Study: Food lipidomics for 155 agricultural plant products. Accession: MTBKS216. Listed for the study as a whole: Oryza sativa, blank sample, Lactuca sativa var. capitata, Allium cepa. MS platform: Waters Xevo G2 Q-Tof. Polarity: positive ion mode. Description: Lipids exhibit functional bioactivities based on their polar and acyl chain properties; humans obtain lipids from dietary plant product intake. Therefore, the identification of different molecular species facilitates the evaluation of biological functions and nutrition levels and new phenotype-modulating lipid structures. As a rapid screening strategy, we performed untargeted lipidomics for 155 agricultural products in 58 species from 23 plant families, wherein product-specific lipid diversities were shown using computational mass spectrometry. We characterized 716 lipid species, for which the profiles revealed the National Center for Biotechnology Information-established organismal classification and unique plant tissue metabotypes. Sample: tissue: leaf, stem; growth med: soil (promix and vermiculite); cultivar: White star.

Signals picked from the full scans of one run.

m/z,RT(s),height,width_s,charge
573.488,432,2.9e2,9,-
190.955,432,1.2e3,10,-
852.709,432,1.0e3,5,-
716.526,432,6.4e2,16,-
888.787,432,5.3e2,5,-
635.617,432,5.1e2,7,-
847.752,432,3.3e2,10,-
1469.012,433,1.5e3,20,-
652.636,433,1.2e3,6,-
537.432,433,8.3e2,5,-
894.560,433,5.7e2,3,1
298.274,433,5.5e2,4,-
820.601,433,4.5e2,4,-
924.765,433,4.1e2,4,1
879.733,433,3.9e2,5,-
688.476,433,6.6e2,2,-
872.754,433,5.5e2,9,1
543.507,433,3.9e2,4,-
888.721,433,3.5e2,4,-
443.359,434,3.5e2,5,-
880.717,435,1.6e3,4,1
782.574,435,1.0e3,3,-
741.669,435,3.7e2,6,-
923.774,435,3.5e2,3,-
197.080,435,3.1e2,3,-
862.610,435,1.4e3,5,1
759.573,435,9.2e2,13,-
749.645,435,5.7e2,2,-
842.722,435,4.7e2,4,-
712.495,435,4.2e2,3,-
921.746,435,3.5e2,3,-
610.613,435,3.5e2,5,-
586.558,436,1.6e3,6,-
697.476,436,5.3e2,2,-
651.414,436,5.1e2,3,-
760.587,436,3.8e2,3,1
948.779,436,1.2e3,2,1
894.540,436,8.9e2,3,-
543.474,436,7.0e2,3,-
889.775,436,6.9e2,4,-
910.761,436,6.2e2,2,-
887.697,436,4.6e2,2,-
544.495,436,4.5e2,11,-
392.281,436,4.4e2,2,-
118.086,436,4.1e2,4,-
758.579,436,1.2e3,4,-
752.673,436,3.9e2,4,-
848.757,436,3.5e2,4,-
129.103,436,3.5e2,14,-
207.155,436,3.3e2,2,-
736.668,436,3.1e2,4,-
569.412,436,2.9e2,2,-
981.281,436,1.4e3,4,1
188.958,436,8.1e2,3,-
783.564,436,7.6e2,9,-
624.627,436,7.6e2,7,-
698.663,436,6.3e2,6,-
651.391,436,3.8e2,3,-
653.417,436,3.8e2,4,-
893.542,437,1.5e3,7,-
863.622,437,1.2e3,2,-
873.579,437,1.1e3,1,-
587.559,437,8.5e2,3,-
690.490,437,6.0e2,2,-
847.763,437,3.5e2,3,-
1472.026,437,3.1e2,7,-
149.023,437,1.0e3,23,-
147.934,437,9.3e2,2,-
915.779,437,8.4e2,2,-
949.769,437,5.6e2,2,-
892.521,437,5.5e2,5,-
451.483,437,5.0e2,3,-
1472.970,437,4.5e2,3,-
752.658,437,3.3e2,2,-
1092.896,437,3.0e2,4,-
1447.927,437,2.8e2,4,-
980.282,437,8.4e2,2,-
1469.949,437,4.6e2,4,-
781.549,437,4.6e2,4,-
171.150,437,4.5e2,8,-
891.764,437,3.7e2,3,-
907.523,437,3.6e2,4,-
982.269,438,1.2e3,2,-
479.517,438,1.0e3,4,-
595.468,438,1.0e3,4,-
1107.900,438,7.0e2,4,1
907.749,438,6.1e2,2,-
716.514,438,4.9e2,7,-
892.748,438,4.2e2,2,-
864.623,438,4.0e2,2,-
966.825,438,3.6e2,3,-
429.364,438,3.1e2,6,-
553.432,438,2.9e2,3,-
782.567,438,1.4e3,12,-
784.581,438,8.7e2,3,-
496.547,438,8.5e2,4,1
1091.865,438,7.9e2,3,-
873.603,438,7.5e2,3,-
868.724,438,6.3e2,2,-
587.539,438,4.2e2,3,-
891.553,438,3.9e2,2,-
546.528,438,3.7e2,1,-
690.524,438,3.7e2,3,-
171.140,438,3.3e2,3,-
1108.932,438,3.0e2,3,-
1090.875,438,1.1e3,3,-
756.545,438,5.7e2,2,1
167.035,438,4.5e2,5,-
692.515,438,2.9e2,2,-
873.570,439,8.9e2,3,-
1112.863,439,3.9e2,4,-
1091.893,439,9.7e2,4,-
1039.883,439,4.0e2,4,-
338.337,439,5.4e2,18,-
740.670,439,4.0e2,3,-
747.586,439,3.6e2,10,-
466.508,439,3.1e2,5,-
680.691,440,1.1e3,6,1
756.567,440,3.0e2,2,-
777.734,440,2.9e2,1,-
1449.988,440,6.5e2,2,-
1090.861,440,5.8e2,3,-
1012.853,440,4.6e2,10,-
915.810,440,3.1e2,2,-
1469.999,440,1.0e3,7,-
786.588,440,4.8e2,9,-
794.699,440,4.2e2,5,-
1472.952,440,3.3e2,3,-
681.698,440,7.5e2,4,-
170.132,440,6.8e2,9,-
693.448,440,3.7e2,3,-
1108.912,440,3.6e2,4,-
907.553,440,3.3e2,3,-
796.711,441,5.4e2,2,-
1464.972,441,4.5e2,3,-
466.496,441,3.2e2,4,-
651.400,441,2.9e2,5,-
1467.986,441,1.3e3,4,-
795.740,441,4.7e2,5,-
279.154,441,3.4e2,4,-
787.607,441,3.1e2,11,-
891.722,441,2.8e2,8,-
616.574,442,1.1e3,3,-
922.300,442,7.7e2,5,-
795.724,442,5.3e2,4,-
716.502,442,3.7e2,3,-
207.160,442,3.3e2,5,-
794.718,443,6.3e2,4,-
691.496,443,5.0e2,10,-
923.319,443,4.5e2,6,-
637.653,443,3.3e2,8,-
920.766,444,9.4e2,7,-
1011.852,444,8.6e2,5,-
1471.020,444,4.2e2,19,-
903.787,444,3.7e2,6,1
893.641,445,1.2e3,7,-
913.658,445,9.9e2,5,1
962.761,445,9.1e2,6,-
898.674,445,8.5e2,6,-
898.715,445,6.8e2,7,-
1023.837,445,6.3e2,6,1
899.705,445,5.4e2,5,-
1038.886,445,5.1e2,13,-
894.620,445,4.3e2,6,-
907.732,445,4.3e2,7,-
1022.849,445,4.1e2,5,-
781.562,445,3.8e2,9,-
906.761,446,1.1e3,6,-
967.812,446,7.7e2,6,1
963.779,446,6.6e2,4,-
1023.855,446,5.7e2,8,-
875.605,446,5.2e2,5,-
912.755,446,3.5e2,8,-
893.552,447,1.1e3,5,1
575.506,447,4.0e2,11,-
643.350,447,3.5e2,10,-
750.692,448,1.1e3,4,-
856.739,448,1.0e3,7,-
893.518,448,8.4e2,9,1
554.435,448,8.3e2,7,-
740.685,448,4.8e2,5,-
1039.863,448,4.5e2,11,-
1465.980,448,3.4e2,7,-
188.959,449,1.1e3,12,-
759.566,449,6.6e2,17,-
756.554,449,6.0e2,17,1
645.352,449,4.6e2,8,-
689.496,449,4.4e2,10,-
409.379,450,8.9e2,6,-
534.423,450,8.5e2,16,-
705.628,450,5.4e2,9,-
716.525,450,5.3e2,5,-
929.804,450,4.6e2,5,-
1049.862,450,6.3e2,4,1
766.725,450,4.0e2,9,-
575.497,450,3.3e2,7,-
338.348,450,3.3e2,4,-
846.765,451,9.6e2,5,1
704.629,451,6.7e2,7,-
873.542,451,5.8e2,6,-
